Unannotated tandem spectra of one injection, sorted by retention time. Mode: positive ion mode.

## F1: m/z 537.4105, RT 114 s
537.4158 1000; 477.1855 372; 436.1705 133; 520.4107 123; 502.3980 101; 339.2552 81; 519.4031 72; 228.9994 64; 184.0727 63; 435.1697 62;
492.3513 39; 477.2296 34; 319.1936 34; 492.2526 27; 484.4032 24; 484.3757 24; 519.3369 20; 492.2296 20; 420.3577 18; 239.1696 17;
367.0688 17; 520.2725 15; 502.3552 15; 493.3547 15; 449.1873 14; 193.1603 14; 417.1820 14; 390.2756 13; 357.2744 13; 501.3987 12;
328.2908 12; 183.0437 12; 139.1161 10; 88.1124 10; 237.1646 10; 493.3313 10

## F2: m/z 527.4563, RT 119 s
328.2063 1000; 327.2026 801; 510.4078 372; 133.0862 309; 89.0608 172; 177.1124 143; 510.1910 98; 134.0896 89; 178.1152 64; 221.1383 39;
283.1739 36; 525.7588 30; 284.1775 29; 239.1501 29; 90.0645 28; 454.1250 27; 222.1431 25; 240.1507 20

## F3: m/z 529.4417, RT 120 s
529.4402 1000; 329.2069 215; 330.2137 108; 328.2080 85; 470.2747 59; 512.4249 56; 104.1087 54; 133.0847 52; 473.1265 45; 492.3395 42;
134.0880 39; 135.0935 34; 89.0608 33; 470.2891 33; 445.2151 30; 512.2003 29; 512.3966 28; 178.1138 23; 492.3580 19; 511.4005 18;
499.8063 16; 327.1984 11; 511.2329 11; 499.7837 11; 221.1372 11; 493.3559 11; 260.9090 10; 240.1157 10; 327.2868 9; 309.2101 8;
59.0603 8; 241.1590 7; 527.7465 7; 222.1536 7; 493.3221 7; 485.2145 7

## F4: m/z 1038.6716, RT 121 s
508.3764 1000; 532.2761 231; 1038.6582 228; 533.2808 213; 531.2721 150; 549.3053 101; 550.3124 92; 548.3029 71; 507.3687 27

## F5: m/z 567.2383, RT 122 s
567.2402 1000; 526.2343 209; 59.0632 124; 532.4379 90; 509.3733 42; 507.3279 40; 447.2764 40; 549.4560 32; 507.2712 29; 549.4383 28;
531.4459 24; 407.3252 24; 319.1940 21; 319.2074 21; 550.4435 17; 465.1652 17; 403.2903 15; 549.3888 14; 531.4146 13; 507.3606 13;
451.2248 12; 405.3621 12; 504.4129 11; 482.2602 10; 525.2115 10; 507.1206 10; 471.2859 9; 377.3311 9; 463.1496 9; 255.2190 7;
525.2261 7; 514.4172 7; 507.2953 7; 468.3689 6; 468.3995 6; 433.1451 6

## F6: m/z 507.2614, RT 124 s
490.2204 1000; 434.1578 851; 378.0951 657; 377.0910 391; 321.0296 208; 433.1546 199; 322.0323 179; 336.1825 76; 147.0206 54; 280.1192 32;
272.2095 31; 335.1790 22; 224.0541 21; 148.0241 21

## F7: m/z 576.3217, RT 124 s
576.3223 1000; 88.1142 455; 531.2740 241; 119.0863 88; 263.1289 39; 397.2025 36; 133.0650 21; 411.1823 19; 307.1180 15; 433.1531 11

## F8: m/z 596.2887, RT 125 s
596.2855 1000; 88.1142 234; 578.4885 158; 560.4734 88; 561.4811 31; 536.2701 26; 579.4449 24; 509.3763 24; 543.4583 20; 406.3745 20;
537.2952 17; 536.2488 17; 543.4789 15; 439.1570 14; 436.3452 14; 579.4821 12; 184.0756 12; 507.4497 11; 477.1273 11; 280.2346 10;
430.3739 10; 578.4334 9; 185.1121 7; 279.2408 6; 139.1130 6; 109.1034 6; 546.3364 6; 533.2364 6; 133.0967 6; 235.1714 6;
519.3557 6; 515.4133 6; 509.3897 6; 185.0766 5; 404.3683 5

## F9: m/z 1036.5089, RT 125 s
531.2725 1000; 548.2989 440; 1036.5061 315; 397.2003 67; 119.0856 39; 411.1804 31; 307.1166 24

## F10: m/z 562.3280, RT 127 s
562.3221 1000; 503.2574 161; 74.0985 30; 531.2715 30; 162.9548 20; 119.0874 20; 545.4303 19; 452.1666 15; 527.4038 15; 502.2908 14;
545.3915 12; 341.3124 9; 88.1181 9; 397.2005 8; 509.3842 8; 251.1969 7; 86.0980 7; 433.1476 6; 282.1727 6; 441.2023 5;
433.1702 5; 418.1762 5

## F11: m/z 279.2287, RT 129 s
149.0233 1000; 98.9761 770; 159.0330 605; 201.0455 569; 158.9969 466; 279.2309 432; 219.0547 228; 219.0919 180; 205.0874 105; 219.0189 66;
173.0507 54; 177.0070 43; 88.1147 39; 121.0298 37; 261.2222 34; 81.0703 33; 171.0362 29; 57.0703 25; 187.1503 23; 71.9503 23

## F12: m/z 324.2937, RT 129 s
324.2915 1000; 223.1081 183; 282.1854 113; 307.2567 76; 181.0636 75; 223.1466 65; 205.0978 44; 307.1819 43; 191.1785 34; 282.2038 31;
240.1310 19; 57.0732 19; 84.0863 17; 177.1308 16; 173.1318 16; 307.2797 11; 62.0668 10; 139.0072 7; 111.0198 7

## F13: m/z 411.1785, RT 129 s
310.1710 1000; 411.1799 665; 133.0656 346; 351.2004 174; 308.1600 114; 351.2287 112; 296.1826 83; 327.0802 57; 243.0971 52; 370.2240 45;
135.0850 30; 306.1414 29; 277.1115 28; 226.0762 20

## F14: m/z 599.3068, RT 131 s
599.3101 1000; 531.2735 494; 119.0862 118; 69.0471 67; 397.2038 57; 411.1833 47; 539.3442 32; 133.0653 32; 539.2787 31; 581.4368 28;
545.4819 25; 219.1753 24; 581.4642 23; 582.2499 22; 111.0924 21; 307.1187 20; 321.2603 20; 263.1327 18; 563.3680 18; 263.1214 17;
457.1566 15; 479.3466 15; 184.0764 13; 581.5092 13; 460.2231 12; 582.2736 12; 563.5053 11

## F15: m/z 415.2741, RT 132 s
295.1948 1000; 355.2160 117; 355.2508 70; 119.0865 38; 313.2048 27

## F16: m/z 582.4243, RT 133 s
524.3708 1000; 184.0729 271; 582.4229 182; 506.3607 51

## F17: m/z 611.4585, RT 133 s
551.4339 1000; 295.1943 985; 524.3704 411; 576.4682 224; 594.4830 211; 558.4599 107; 184.0737 77; 279.2347 49; 280.2341 43; 355.2186 37;
313.2020 36; 553.2572 31; 551.3436 25; 540.4509 23; 506.3618 20

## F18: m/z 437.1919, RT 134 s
437.1924 1000; 377.1952 279; 295.1963 104; 355.2785 31; 396.2760 31; 303.1260 17; 355.2610 11; 395.2108 9; 377.2502 9; 401.3333 8;
149.0181 8; 419.3457 7; 419.2802 6

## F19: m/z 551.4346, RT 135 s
551.4304 1000; 295.1947 964; 534.2881 704; 184.0735 208; 119.0858 203; 506.3585 145; 507.3626 115; 120.0888 78; 238.1707 71; 185.0763 67;
399.2095 67; 309.1285 65; 491.2262 61; 133.0637 53; 104.1087 49; 414.1885 47; 533.2807 45; 313.2123 43; 280.1221 41; 237.1694 37;
135.0816 37; 491.3127 31; 414.2039 31; 400.2104 28; 263.1245 28; 235.1505 25; 279.1269 24; 521.2681 23; 533.4572 23; 515.4454 23;
439.1346 21; 121.0935 21

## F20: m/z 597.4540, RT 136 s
597.4488 1000; 579.4988 218; 524.3680 204; 561.4830 146; 562.4941 35; 510.3670 32; 407.3794 25; 506.3643 24; 537.3005 22; 406.3773 22;
451.3763 20; 403.3608 20; 580.4874 19; 263.2390 18; 184.0711 17; 433.3628 16; 419.3528 15; 437.3488 13; 245.2295 12; 543.4640 12;
543.4922 12; 496.3372 12; 467.3720 11; 525.4681 11; 391.3579 10; 562.4621 10; 319.2750 9; 544.4785 9; 281.2430 9; 195.1294 8;
579.4297 8; 580.3309 8; 449.3594 8; 544.4661 8; 537.2005 8; 300.2100 7

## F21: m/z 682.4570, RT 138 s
622.3370 1000; 554.3352 454; 682.4587 172; 554.8410 102; 506.2949 83; 562.3098 76; 546.3624 47; 104.1070 46; 548.3751 25; 622.2642 22;
664.2676 20; 525.3781 20

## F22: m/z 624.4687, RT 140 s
524.3699 1000; 525.3751 780; 562.3235 216; 624.4676 156; 184.0744 111; 506.3657 68; 104.1070 51; 607.4940 44; 507.3502 42; 447.2232 42;
607.4595 41; 589.4525 29; 564.3202 28; 506.2902 27; 507.3815 25; 563.3215 25; 185.0767 23

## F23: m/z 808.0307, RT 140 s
546.3541 1000; 487.2808 230; 808.0359 205; 547.3594 65; 104.1072 20

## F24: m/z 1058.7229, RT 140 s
1058.7211 1000; 1047.7385 532; 524.3743 148; 546.3547 88; 1048.7384 49; 487.2839 22; 525.3721 18; 526.3809 11; 506.3512 11

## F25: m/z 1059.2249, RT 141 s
1059.2217 1000; 1048.7360 343; 1047.7347 288; 524.3704 107; 546.3535 66; 525.3770 40; 1049.7428 33; 547.3608 22; 506.3617 11; 1055.8521 8;
487.2783 8

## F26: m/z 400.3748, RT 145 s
400.3798 1000; 311.2955 824; 88.1132 63; 271.1563 22; 365.3377 19; 351.2921 17

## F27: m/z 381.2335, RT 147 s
321.2112 1000; 381.2354 110; 322.2122 25; 339.2196 21

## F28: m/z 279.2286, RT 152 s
98.9765 1000; 149.0238 915; 159.0344 682; 158.9964 586; 201.0460 563; 279.2310 392; 219.0563 274; 219.0928 203; 88.1130 137; 205.0858 113;
219.0184 103; 173.0535 84; 95.0868 48; 171.0368 45; 121.0308 41; 196.1048 40; 116.9897 32; 195.1343 32; 262.1549 31; 99.0177 31;
261.2241 30; 158.0093 29; 67.0555 27; 123.1212 25; 93.0410 24; 54.9888 23; 223.1675 21; 109.1046 21; 81.0730 20

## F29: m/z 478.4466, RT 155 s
478.4487 1000; 88.1136 885; 443.3564 37; 418.3327 36; 418.1898 18

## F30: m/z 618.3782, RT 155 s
618.3801 1000; 88.1138 367; 531.2791 62; 337.2386 16; 339.2506 16; 338.2403 14; 340.2527 14; 119.0865 13

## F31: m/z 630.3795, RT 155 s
630.3786 1000; 531.2748 546; 119.0862 127; 100.1134 86; 397.2046 66; 263.1293 48; 411.1785 30; 133.0653 25; 307.1190 18; 235.1463 13

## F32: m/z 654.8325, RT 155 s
638.3087 1000; 637.3055 631; 582.2458 311; 581.2432 308; 525.1808 99; 526.1836 86; 393.0866 37; 337.0243 36; 654.8343 31; 469.1175 21

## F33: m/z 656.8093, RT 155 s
637.3044 1000; 639.3107 589; 640.3130 558; 656.8082 350; 581.2415 325; 583.2487 235; 584.2509 173; 654.3288 170; 638.3088 132; 525.1784 80;
582.2412 79; 527.1854 53; 648.2967 41; 526.1825 28; 528.1873 26; 393.0858 23; 337.0220 22

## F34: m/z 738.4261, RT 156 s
738.4215 1000; 102.1292 319; 637.3052 123; 581.2456 39; 101.1099 16; 102.0924 13; 100.1122 10; 525.1854 8

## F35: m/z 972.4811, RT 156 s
637.3041 1000; 654.3327 377; 972.4811 243; 581.2431 185; 638.3107 177; 655.3372 51; 525.1793 30; 582.2444 27

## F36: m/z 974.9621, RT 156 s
637.3034 1000; 659.2863 715; 974.9587 643; 654.3309 189; 638.3079 183; 581.2424 150; 660.2882 109; 639.3130 65; 655.3369 42; 966.4464 40;
640.3082 35; 582.2468 30; 966.9491 27; 525.1755 22

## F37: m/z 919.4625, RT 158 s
637.3035 1000; 531.2734 771; 638.3083 429; 654.3303 210; 581.2413 170; 582.2458 95; 532.2753 89; 548.3036 86; 919.4631 44; 397.2006 44;
119.0857 41; 411.1830 37; 525.1804 37; 659.2888 26; 655.3401 23; 282.2784 22; 526.1871 22

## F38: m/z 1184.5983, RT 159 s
531.2744 1000; 1184.6001 492; 637.3068 123; 548.3009 97; 397.2018 55; 654.3324 50; 411.1803 29; 119.0855 27

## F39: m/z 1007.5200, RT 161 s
369.2998 1000; 370.3043 718; 371.3065 324; 637.3029 239; 947.4948 220; 947.5585 137; 724.4095 80; 1007.5089 78; 654.3176 76; 638.3236 72;
477.3089 65; 887.6815 59; 638.2891 56; 677.4248 51; 617.4789 49; 947.6481 38; 947.6860 30; 371.2300 29; 370.3692 29; 737.3945 27;
638.3092 25; 88.1203 23

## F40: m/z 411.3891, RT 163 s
411.3902 1000; 133.0651 559; 59.0634 347; 310.2172 332; 393.3724 148; 375.3676 83; 309.2019 74; 88.1151 72; 394.3428 65; 310.1765 64;
370.2129 55; 324.1988 55; 102.1290 54; 393.3467 46; 394.3229 38; 393.2776 38; 123.1156 36; 105.0684 35; 329.1829 35; 369.1731 33;
151.1439 33; 351.2005 32; 243.0963 30; 243.1170 30; 135.0829 29; 353.2763 29; 351.2402 29; 277.1160 27; 394.2936 27; 370.2404 26;
109.1026 24; 394.2282 23; 197.1227 22; 309.2188 20; 277.0986 19; 127.1114 17

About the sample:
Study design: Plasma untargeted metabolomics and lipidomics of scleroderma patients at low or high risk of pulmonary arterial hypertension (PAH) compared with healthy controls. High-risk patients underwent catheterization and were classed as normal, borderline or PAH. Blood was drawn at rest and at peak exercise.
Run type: pooled QC
Method: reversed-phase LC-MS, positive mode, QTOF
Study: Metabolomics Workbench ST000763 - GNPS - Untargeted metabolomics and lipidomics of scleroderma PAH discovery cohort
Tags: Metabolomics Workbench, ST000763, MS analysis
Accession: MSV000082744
